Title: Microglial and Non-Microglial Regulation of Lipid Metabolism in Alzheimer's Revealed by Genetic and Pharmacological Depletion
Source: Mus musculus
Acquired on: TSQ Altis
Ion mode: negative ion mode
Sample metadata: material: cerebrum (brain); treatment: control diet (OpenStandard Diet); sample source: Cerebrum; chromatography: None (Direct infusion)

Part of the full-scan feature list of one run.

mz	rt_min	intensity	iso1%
668.6	0.47	5.8e4	-
851.7	0.47	5.3e4	-
955.9	0.47	5.2e4	-
671.3	0.47	5.1e4	-
781.5	0.47	5.1e4	-
852.7	0.47	5.0e4	-
963.3	0.47	4.9e4	59
777.3	0.47	4.7e4	-
780.7	0.47	4.6e4	-
966.2	0.47	4.5e4	-
925.2	0.47	4.4e4	-
932.3	0.47	4.3e4	87
857.4	0.47	4.3e4	-
741.7	0.47	4.2e4	-
849.5	0.47	4.0e4	-
928.9	0.47	3.7e4	-
997.0	0.47	3.6e4	-
892.1	0.47	3.3e4	-
678.3	0.48	2.1e5	61
790.5	0.48	1.6e5	-
600.6	0.48	1.4e5	-
754.7	0.48	8.1e4	-
638.8	0.48	7.4e4	-
744.9	0.48	6.8e4	-
635.0	0.48	6.6e4	-
673.4	0.48	6.4e4	-
667.0	0.48	6.0e4	-
747.4	0.48	6.0e4	-
784.4	0.48	5.9e4	-
752.0	0.48	5.8e4	-
677.2	0.48	5.6e4	-
716.1	0.48	5.6e4	-
865.9	0.48	5.5e4	-
975.3	0.48	5.2e4	-
863.8	0.48	4.8e4	-
936.3	0.48	4.8e4	-
819.0	0.48	4.4e4	-
892.8	0.48	3.8e4	-
968.6	0.48	3.3e4	-
851.3	0.48	3.0e4	-
